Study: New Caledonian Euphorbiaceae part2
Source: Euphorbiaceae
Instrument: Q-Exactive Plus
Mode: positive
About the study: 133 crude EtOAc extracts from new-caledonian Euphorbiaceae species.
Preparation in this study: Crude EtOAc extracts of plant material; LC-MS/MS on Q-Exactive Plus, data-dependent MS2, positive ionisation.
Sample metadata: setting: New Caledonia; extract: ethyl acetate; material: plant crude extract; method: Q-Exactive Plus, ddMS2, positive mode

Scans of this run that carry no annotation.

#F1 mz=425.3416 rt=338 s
81.0705	49,
93.0704	25,
95.0860	100,
105.0702	24,
107.0859	60,
109.1016	74,
119.0859	38,
121.1015	69,
123.1171	27,
133.1013	46,
135.1170	40,
145.1014	29,
147.1169	41,
149.1325	28,
159.1169	34,
161.1325	35,
163.1483	25,
173.1327	29,
175.1482	28,
187.1482	26,
189.1640	40,
203.1797	38

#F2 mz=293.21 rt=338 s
55.0549	34,
57.0706	31,
67.0549	61,
71.0861	100,
79.0547	34,
81.0704	83,
91.0546	48,
93.0703	53,
95.0496	35,
95.0860	78,
99.0807	37,
105.0703	38,
107.0858	48,
109.1016	37,
111.0806	36,
119.0859	39,
121.1014	35,
133.1013	46,
151.1118	62,
161.0961	44,
177.1275	74,
293.2112	54

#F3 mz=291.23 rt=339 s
63.9821	19,
67.0549	10,
69.0705	13,
81.0703	46,
93.0701	9,
95.0859	75,
97.1014	8,
107.0859	19,
109.1014	39,
119.0857	9,
121.1012	32,
123.1170	33,
133.1012	20,
135.1168	29,
137.1322	24,
147.1163	23,
149.1323	36,
161.1320	17,
163.1483	15,
175.1482	17,
189.1632	17,
245.2261	100

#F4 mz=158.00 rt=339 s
55.9351	6,
74.9381	22,
76.9335	9,
78.9975	16,
92.9485	7,
97.0080	31,
102.0917	7,
106.9922	88,
115.9643	55,
117.9597	26,
125.0026	100,
128.9508	7,
133.9746	9,
135.9454	3,
135.9701	5

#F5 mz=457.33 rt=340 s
81.0703	47,
93.0702	22,
95.0859	100,
107.0858	58,
109.1014	75,
119.0856	35,
121.1013	70,
123.1169	31,
127.1119	24,
133.1012	39,
135.1168	45,
137.1324	30,
147.1168	42,
149.1325	30,
159.1167	27,
161.1324	28,
173.1325	31,
175.1481	22,
177.1637	50,
185.1322	25,
187.1480	36,
189.1639	23

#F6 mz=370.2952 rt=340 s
56.0502	3,
60.0451	19,
67.0549	5,
68.0500	6,
69.0704	5,
74.0606	100,
81.0704	10,
83.0859	4,
86.0605	5,
93.0701	4,
95.0859	8,
97.1013	3,
102.0551	5,
107.0859	5,
109.1013	4,
116.0708	100,
116.1071	6,
121.1011	5,
135.1169	3,
262.2526	4,
280.2630	5,
292.2625	8

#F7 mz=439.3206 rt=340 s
69.0704	20,
81.0703	40,
93.0702	22,
95.0858	100,
107.0858	74,
109.1014	69,
119.0856	39,
121.1013	77,
123.1168	25,
133.1010	36,
135.1167	35,
137.1325	25,
147.1167	45,
149.1324	23,
159.1167	22,
161.1322	26,
177.1636	28,
185.1323	27,
187.1480	20,
189.1273	20,
189.1636	56,
203.1793	39

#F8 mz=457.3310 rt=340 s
81.0703	41,
93.0702	23,
95.0858	100,
105.0700	21,
107.0857	54,
109.1013	75,
119.0856	30,
121.1012	75,
123.1168	21,
127.1118	27,
133.1011	42,
135.1167	44,
137.1324	27,
145.1012	20,
147.1166	38,
149.1323	31,
159.1165	26,
161.1322	28,
173.1323	31,
177.1636	47,
185.1323	23,
187.1480	35

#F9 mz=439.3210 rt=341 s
81.0704	42,
93.0703	24,
95.0859	100,
105.0702	20,
107.0858	76,
109.1014	67,
119.0858	34,
121.1013	72,
123.1170	21,
133.1013	44,
135.1169	32,
137.1323	23,
147.1168	41,
149.1325	22,
161.1325	26,
163.1480	20,
173.1326	20,
175.1483	20,
177.1637	28,
185.1325	23,
189.1638	51,
203.1795	33

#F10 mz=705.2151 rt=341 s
92.9097	6,
167.0913	6,
677.1964	6,
705.2149	100

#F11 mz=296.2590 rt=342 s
55.0551	11,
57.0707	100,
67.0550	37,
69.0707	20,
71.0863	93,
79.0551	12,
81.0706	63,
83.0862	13,
93.0705	23,
95.0861	34,
97.1018	14,
107.0862	15,
109.1017	17,
119.0859	10,
121.1017	36,
123.0811	15,
123.1172	23,
135.1172	15,
139.1119	10,
141.1278	46,
169.1594	9,
183.1382	34

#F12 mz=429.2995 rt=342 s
81.0703	36,
95.0858	56,
107.0858	49,
109.1014	39,
119.0856	51,
121.1012	79,
133.1015	31,
135.1167	37,
139.0752	41,
147.0804	36,
147.1169	30,
149.1323	37,
161.1323	63,
175.1483	35,
177.1276	43,
185.1324	34,
199.1485	34,
203.1429	100,
333.1523	38,
393.2788	54,
411.2892	52,
429.3032	36

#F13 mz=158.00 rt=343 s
55.9351	6,
74.9381	24,
76.9335	11,
78.9975	17,
92.9486	8,
94.9439	3,
97.0080	31,
102.0917	8,
106.9922	89,
115.9643	62,
117.9597	29,
125.0026	100,
128.9508	8,
133.9746	11,
135.0565	5,
135.9453	5,
135.9701	5,
144.0621	4

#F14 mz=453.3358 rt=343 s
69.0706	20,
81.0705	63,
93.0705	13,
95.0860	100,
107.0859	31,
109.1016	53,
119.0858	21,
121.1015	30,
123.1172	47,
133.1014	25,
135.1171	22,
137.1326	78,
145.1015	20,
147.1170	18,
149.1326	19,
159.1163	16,
161.1331	15,
173.1330	14,
187.1481	30,
189.1639	18,
201.1636	27,
393.2615	53

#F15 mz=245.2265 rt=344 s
67.0549	40,
69.0704	22,
79.0548	27,
81.0704	51,
83.0860	17,
91.0546	34,
93.0703	45,
95.0860	70,
105.0702	29,
107.0858	38,
109.1014	27,
119.0858	53,
121.1014	69,
133.1013	77,
135.1169	25,
147.1169	58,
149.1325	22,
161.1325	98,
163.1481	41,
175.1482	48,
189.1642	20,
245.2263	100

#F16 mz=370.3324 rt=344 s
55.0550	4,
57.0706	6,
60.0451	100,
67.0549	10,
69.0705	9,
74.0606	5,
79.0549	4,
81.0705	14,
83.0861	8,
93.0704	7,
95.0860	15,
97.1017	5,
107.0861	5,
109.1016	9,
116.1073	45,
121.1016	5,
123.1172	4,
133.1014	4,
135.1166	5,
268.2628	5,
280.2638	17,
298.2743	8

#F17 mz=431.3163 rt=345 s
93.0704	35,
95.0860	54,
107.0860	70,
109.1014	40,
119.0857	57,
121.1015	51,
133.1014	60,
135.1168	62,
145.1013	33,
147.1168	76,
151.1118	37,
159.1172	38,
161.1324	43,
163.1119	56,
177.1274	59,
187.1482	36,
189.1275	32,
195.1380	91,
205.1587	100,
213.1635	33,
219.1748	35,
231.1742	76

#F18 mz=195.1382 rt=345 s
67.0549	57,
69.0706	15,
79.0548	32,
81.0340	66,
81.0704	100,
83.0497	30,
91.0547	31,
93.0704	68,
95.0860	51,
97.0653	18,
107.0860	35,
117.0702	20,
121.0651	23,
121.1012	15,
131.0856	18,
133.1013	39,
135.1169	68,
149.1324	22,
159.1169	26,
166.9953	19,
177.1273	20,
195.1380	29

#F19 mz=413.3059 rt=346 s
81.0705	50,
93.0703	49,
95.0861	65,
100.0510	51,
107.0860	100,
109.1015	66,
119.0858	63,
121.1014	79,
133.1014	85,
135.1170	65,
145.1014	43,
147.1170	85,
149.1326	36,
151.1118	47,
159.1167	43,
161.1328	49,
163.1118	54,
177.1277	55,
187.1483	40,
189.1277	41,
205.1588	49,
231.1744	51

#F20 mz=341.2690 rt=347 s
55.0550	42,
57.0707	25,
67.0550	20,
69.0706	100,
71.0862	9,
81.0705	37,
83.0861	69,
93.0705	16,
95.0860	41,
97.0651	8,
97.1017	47,
105.0703	11,
107.0859	13,
109.1016	31,
111.1171	13,
119.0860	16,
121.1017	16,
123.1171	13,
133.1014	19,
135.1171	13,
147.1168	13,
161.1325	15

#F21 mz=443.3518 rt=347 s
81.0705	48,
95.0860	84,
107.0859	54,
109.1015	57,
119.0856	37,
121.1013	53,
133.1012	34,
135.1170	100,
147.1169	40,
149.1327	46,
153.1276	34,
161.1327	42,
163.1480	46,
175.1482	48,
177.1638	49,
187.1486	38,
189.1636	62,
205.1584	44,
219.1746	38,
259.2058	88,
377.3201	49,
395.3310	84

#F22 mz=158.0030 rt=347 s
55.9351	6,
74.9381	25,
76.9335	9,
78.9975	18,
92.9485	8,
94.9438	4,
97.0080	33,
102.0917	8,
106.9922	90,
115.9643	65,
117.9597	29,
125.0026	100,
128.9508	7,
133.9747	12,
135.9454	3,
135.9702	5

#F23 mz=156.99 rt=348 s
74.9381	33,
78.9976	4,
92.9485	10,
97.0080	7,
106.9923	19,
115.9643	100,
125.0026	23,
133.9747	17

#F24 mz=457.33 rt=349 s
69.0704	30,
81.0704	54,
95.0860	100,
107.0858	56,
109.1015	68,
119.0857	34,
121.1013	59,
123.1169	38,
133.1013	47,
135.1170	38,
137.1323	41,
145.1012	25,
147.1171	39,
149.1328	28,
159.1171	27,
161.1323	29,
173.1326	26,
175.1486	28,
177.1637	30,
187.1484	33,
189.1644	29,
205.1593	26

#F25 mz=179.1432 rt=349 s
55.0550	23,
67.0550	83,
69.0706	17,
79.0549	57,
81.0341	18,
81.0705	100,
83.0498	33,
83.0862	23,
91.0548	43,
93.0704	47,
95.0860	85,
97.0653	40,
105.0703	30,
107.0860	14,
109.1015	16,
111.0807	11,
113.0965	12,
119.0858	43,
133.1014	32,
135.1172	11,
161.1326	26,
179.1432	74

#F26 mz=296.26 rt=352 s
55.0550	25,
57.0707	32,
67.0550	52,
69.0706	35,
71.0862	100,
79.0549	39,
81.0705	59,
83.0862	28,
91.0548	25,
93.0704	64,
95.0861	60,
99.0809	53,
105.0704	23,
107.0860	38,
109.1016	34,
119.0859	24,
121.1015	34,
135.1171	29,
137.0964	29,
151.1119	33,
161.1326	18,
179.1432	20

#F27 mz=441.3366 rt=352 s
81.0704	44,
93.0703	34,
95.0860	69,
105.0701	32,
107.0859	44,
109.1016	53,
119.0857	49,
121.1014	72,
133.1012	56,
135.1169	57,
145.1012	49,
147.1169	62,
149.1326	41,
159.1168	75,
161.1325	100,
163.1481	43,
173.1326	35,
175.1481	43,
187.1480	30,
189.1637	66,
201.1639	30,
205.1590	41

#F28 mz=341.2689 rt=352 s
55.0550	45,
57.0706	33,
67.0549	28,
69.0705	100,
71.0862	21,
81.0704	60,
83.0861	83,
91.0546	13,
93.0703	14,
95.0860	59,
97.1016	59,
105.0702	13,
107.0859	22,
109.1015	36,
111.1171	16,
119.0858	23,
121.1013	20,
123.1170	18,
133.1013	30,
135.1168	10,
147.1168	21,
161.1324	14

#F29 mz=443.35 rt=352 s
81.0705	27,
95.0861	60,
107.0860	31,
109.1017	38,
119.0858	33,
121.1016	41,
133.1016	26,
135.1171	44,
147.1173	22,
149.1330	23,
161.1326	29,
163.1484	26,
175.1485	52,
177.1280	35,
177.1641	56,
189.1642	52,
217.1590	60,
231.1747	100,
271.2061	39,
407.3319	22,
425.3434	72,
443.3528	61

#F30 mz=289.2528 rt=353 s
67.0549	6,
69.0705	8,
81.0705	20,
93.0704	8,
95.0860	20,
105.0703	4,
107.0859	17,
109.1016	22,
119.0859	4,
121.1014	12,
123.1171	29,
133.1014	4,
135.1169	9,
137.1326	6,
149.1326	35,
161.1326	7,
163.1482	100,
164.1517	6,
175.1484	7,
179.1432	7,
271.2421	7,
289.2529	11

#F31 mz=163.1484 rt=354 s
55.0551	2,
69.0706	15,
72.9379	1,
79.0549	3,
81.0705	13,
83.0862	3,
84.9603	6,
93.0704	17,
95.0861	11,
107.0860	46,
108.0892	1,
113.9641	6,
121.1016	17,
135.1171	10,
163.1484	100

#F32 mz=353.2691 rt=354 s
55.0550	14,
57.0343	39,
57.0707	70,
67.0550	51,
69.0706	30,
71.0862	73,
79.0549	13,
81.0705	82,
83.0862	25,
93.0705	22,
95.0861	100,
97.1017	15,
107.0859	15,
109.1016	51,
121.1015	31,
123.1170	17,
135.1170	17,
141.1275	23,
151.1482	9,
169.1589	60,
183.1382	92,
251.2371	15

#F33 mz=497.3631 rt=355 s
64.0656	41,
81.0705	46,
95.0860	93,
105.0703	40,
107.0860	84,
109.1015	69,
119.0858	67,
121.1014	100,
123.1170	46,
133.1011	60,
135.1170	79,
145.1011	48,
147.1168	67,
159.1169	64,
161.1321	50,
163.1478	38,
171.1170	41,
173.1326	47,
175.1482	73,
187.1481	45,
199.1483	38,
201.1637	54

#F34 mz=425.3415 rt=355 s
69.0705	31,
81.0704	62,
95.0860	100,
107.0859	64,
109.1014	80,
119.0857	56,
121.1013	72,
123.1170	34,
133.1012	60,
135.1170	46,
145.1010	33,
147.1168	50,
149.1325	41,
159.1163	37,
161.1324	55,
163.1483	37,
175.1481	38,
187.1483	53,
189.1638	44,
201.1639	37,
203.1430	41,
425.3447	38

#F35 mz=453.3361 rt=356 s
81.0704	49,
93.0704	37,
95.0859	98,
107.0859	90,
109.1014	84,
119.0857	68,
121.1013	100,
123.1169	38,
133.1012	66,
135.1168	56,
145.1012	43,
147.1168	59,
159.1169	60,
161.1324	65,
173.1324	67,
175.1480	50,
177.1640	41,
185.1325	37,
187.1480	97,
189.1637	53,
201.1638	87,
205.1584	40

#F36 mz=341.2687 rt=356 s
55.0550	48,
57.0706	28,
67.0549	30,
69.0705	100,
71.0861	19,
81.0704	62,
83.0860	85,
91.0547	14,
93.0703	15,
95.0859	57,
97.1016	61,
105.0702	11,
107.0859	18,
109.1014	39,
111.1171	15,
119.0857	23,
121.1013	19,
123.1170	17,
133.1011	24,
135.1169	12,
147.1167	18,
161.1325	16

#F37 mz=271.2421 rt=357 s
69.0705	17,
81.0704	29,
95.0859	51,
105.0701	17,
107.0859	29,
109.1015	84,
119.0858	21,
121.1014	32,
123.1171	30,
133.1013	22,
135.1168	17,
147.1169	28,
149.1325	44,
159.1167	14,
161.1324	46,
163.1482	51,
175.1482	36,
187.1484	16,
189.1637	16,
201.1639	26,
215.1794	35,
271.2419	100

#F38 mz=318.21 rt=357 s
93.0705	13,
145.1014	16,
251.1659	11,
318.2088	100

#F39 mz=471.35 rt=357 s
63.9524	31,
63.9563	30,
81.0704	42,
93.0705	30,
95.0861	100,
107.0860	56,
109.1016	83,
119.0858	61,
121.1014	64,
133.1014	50,
135.1171	56,
147.1168	49,
149.1325	35,
159.1166	36,
161.1326	37,
173.1326	42,
175.1483	95,
187.1486	47,
189.1638	65,
201.1651	33,
203.1436	32,
207.1748	33

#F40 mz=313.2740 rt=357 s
55.0550	11,
57.0343	28,
57.0707	100,
67.0550	17,
69.0706	18,
71.0863	78,
81.0705	25,
83.0862	22,
85.1018	42,
89.0602	6,
95.0861	37,
97.1016	12,
103.0758	4,
109.1016	19,
123.1171	7,
257.2478	3,
313.2741	11

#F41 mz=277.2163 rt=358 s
55.0550	33,
67.0549	81,
69.0706	69,
71.0862	25,
79.0548	57,
81.0341	67,
81.0705	88,
91.0548	35,
93.0704	100,
95.0496	55,
95.0860	49,
105.0704	42,
107.0859	65,
109.1016	32,
119.0859	29,
121.1014	31,
133.1015	39,
135.1170	29,
147.1169	30,
151.1118	32,
165.1278	25,
277.2164	41

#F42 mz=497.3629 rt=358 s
63.9874	61,
69.0706	42,
81.0705	56,
93.0702	47,
95.0861	81,
105.0703	56,
107.0860	77,
109.1015	63,
119.0859	71,
121.1015	69,
133.1013	100,
135.1169	69,
145.1013	93,
147.1169	88,
159.1170	74,
161.1324	51,
173.1323	48,
175.1483	59,
187.1479	60,
189.1638	79,
201.1641	85,
215.1793	40

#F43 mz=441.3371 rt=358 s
69.0706	30,
81.0705	59,
93.0704	38,
95.0860	100,
107.0860	75,
109.1016	76,
119.0859	58,
121.1015	81,
123.1171	43,
133.1014	69,
135.1170	62,
145.1015	44,
147.1169	69,
149.1325	42,
159.1172	58,
161.1326	71,
163.1483	31,
173.1328	45,
175.1484	53,
177.1643	31,
187.1483	39,
189.1641	43

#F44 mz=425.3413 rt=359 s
81.0704	50,
85.0653	56,
93.0704	33,
95.0860	100,
107.0858	64,
109.1015	99,
119.0857	58,
121.1014	71,
123.1169	50,
133.1012	98,
135.1170	53,
145.1014	53,
147.1168	54,
149.1325	47,
159.1167	43,
161.1325	69,
163.1483	37,
173.1324	43,
175.1483	47,
187.1481	61,
201.1635	43,
205.1586	36

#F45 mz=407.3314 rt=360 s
81.0704	51,
95.0860	95,
105.0703	34,
107.0859	70,
109.1015	72,
119.0859	66,
121.1015	90,
133.1013	70,
135.1170	53,
145.1014	67,
147.1169	78,
149.1324	47,
159.1168	74,
161.1328	74,
163.1481	50,
171.1171	34,
173.1329	68,
175.1484	58,
187.1482	100,
189.1640	39,
201.1637	87,
407.3307	68

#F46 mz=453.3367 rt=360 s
69.0705	33,
81.0705	34,
93.0703	30,
95.0859	66,
107.0860	57,
109.1015	66,
119.0857	56,
121.1015	47,
133.1013	60,
135.1170	42,
145.1012	44,
147.1166	62,
159.1170	53,
161.1325	55,
173.1326	54,
175.1482	51,
187.1482	85,
189.1637	51,
201.1638	100,
215.1795	30,
289.2165	33,
407.3340	36

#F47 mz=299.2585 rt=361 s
55.0550	16,
57.0707	67,
67.0548	33,
69.0706	74,
71.0862	63,
81.0705	100,
83.0861	55,
85.1018	28,
93.0701	12,
95.0860	94,
97.1016	36,
107.0858	30,
109.1015	66,
111.1169	13,
119.0856	11,
121.1012	32,
123.1169	12,
133.1011	16,
147.1169	12,
161.1324	13,
170.1249	11,
282.1439	10

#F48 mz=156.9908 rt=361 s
74.9381	30,
92.9485	10,
97.0080	5,
106.9923	14,
115.9644	100,
125.0027	16,
133.9747	18

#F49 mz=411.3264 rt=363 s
81.0706	37,
85.0654	34,
93.0703	30,
95.0860	85,
105.0704	29,
107.0860	44,
109.1017	63,
119.0859	43,
121.1015	50,
131.0857	26,
133.1014	67,
135.1171	46,
145.1014	47,
147.1170	92,
149.1327	28,
159.1170	62,
161.1327	59,
163.1483	36,
173.1329	49,
177.1275	29,
187.1484	100,
205.1588	33

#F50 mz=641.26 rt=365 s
167.0361	12,
169.0154	13,
170.9946	24,
171.0310	11,
174.9896	38,
181.0517	22,
185.0102	38,
189.0052	100,
195.0674	13,
197.0102	10,
199.0259	21,
203.0210	31,
209.0101	9,
211.0260	17,
215.0208	11,
225.0413	18,
229.0364	15,
239.0568	14,
253.0730	11,
335.1507	15,
337.1663	14,
361.0222	9

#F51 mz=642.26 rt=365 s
167.0362	14,
169.0154	14,
170.9948	30,
171.0312	14,
174.9897	45,
181.0518	22,
185.0103	43,
189.0052	100,
190.0089	11,
191.0005	23,
195.0673	14,
199.0260	21,
201.0052	10,
203.0210	32,
211.0257	18,
215.0204	11,
225.0414	21,
229.0364	16,
239.0576	14,
253.0731	10,
335.1520	10,
337.1699	10

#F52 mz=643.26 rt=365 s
169.0315	17,
170.9944	18,
172.9903	27,
173.0264	17,
174.9894	29,
176.9850	28,
183.0466	23,
185.0105	17,
187.0057	43,
189.0053	55,
190.0077	14,
191.0006	100,
197.0632	16,
199.0253	13,
201.0215	20,
203.0207	15,
205.0159	36,
213.0213	19,
227.0370	18,
231.0314	16,
337.1467	16,
339.1619	16

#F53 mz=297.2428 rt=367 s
55.0551	7,
57.0342	8,
57.0707	29,
67.0550	22,
69.0707	18,
71.0863	22,
79.0549	5,
81.0706	38,
83.0862	13,
93.0706	8,
95.0861	42,
97.1018	9,
107.0861	8,
109.1016	23,
121.1017	13,
123.1170	12,
135.1174	7,
141.1276	8,
169.1590	22,
183.1383	100,
251.2377	6

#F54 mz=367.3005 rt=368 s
81.0705	18,
91.0549	18,
93.0705	18,
95.0861	25,
105.0703	27,
107.0861	23,
109.1017	20,
119.0860	22,
121.1016	22,
123.1171	12,
133.1015	24,
135.1172	27,
145.1015	17,
147.1171	100,
149.1328	24,
159.1170	13,
161.1327	52,
173.1329	11,
175.1487	14,
189.1645	9,
229.1952	9,
367.2998	14

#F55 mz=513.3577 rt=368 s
64.0251	49,
81.0704	39,
93.0703	30,
95.0859	51,
107.0858	52,
109.1015	48,
119.0860	58,
121.1015	60,
133.1015	45,
135.1168	40,
145.1013	35,
147.1167	46,
149.0961	30,
159.1171	31,
173.1323	37,
175.1478	49,
187.1481	39,
189.1637	68,
199.1483	46,
201.1637	42,
203.1429	43,
513.3586	100

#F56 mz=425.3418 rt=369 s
63.9558	23,
81.0705	33,
95.0860	69,
107.0859	44,
109.1015	43,
119.0856	30,
121.1014	48,
133.1014	31,
135.1170	52,
147.1169	31,
149.1325	26,
161.1326	29,
163.1481	30,
173.1328	23,
175.1483	28,
187.1480	32,
189.1639	30,
203.1428	25,
205.1589	29,
217.1592	51,
407.3317	40,
425.3425	100

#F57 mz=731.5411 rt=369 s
69.9542	1,
248.1623	2,
280.1992	1,
346.3836	1,
375.2606	1,
379.2718	5,
389.2543	5,
446.3341	8,
475.3257	1,
492.3412	2,
505.3700	1,
506.3673	18,
507.3721	1,
536.3688	1,
672.5040	12,
673.5090	1,
731.5411	100

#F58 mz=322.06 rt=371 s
233.0363	3,
278.0340	6,
286.0832	2,
289.0266	3,
306.0289	26,
307.0322	6,
308.0261	6,
322.0558	100

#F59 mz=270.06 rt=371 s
109.1015	6,
116.9848	90,
131.0003	48,
134.9953	6,
140.9848	5,
143.0002	30,
144.9795	8,
145.0158	11,
154.9998	8,
155.0367	7,
157.0163	5,
158.9952	85,
161.0109	17,
162.9906	5,
173.0109	43,
174.9901	45,
177.0056	15,
189.0057	17,
199.0272	5,
247.0475	100,
248.0489	6,
265.0579	25

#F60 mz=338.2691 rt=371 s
55.0550	10,
60.0451	13,
67.0549	29,
69.0706	27,
81.0705	46,
83.0861	14,
93.0704	16,
95.0860	35,
97.1016	12,
107.0857	11,
109.1016	21,
121.1014	30,
128.1435	23,
139.1119	31,
189.0059	12,
261.2212	21,
278.2480	33,
292.2633	12,
296.2583	100,
310.2742	33,
320.2585	12,
338.2690	25
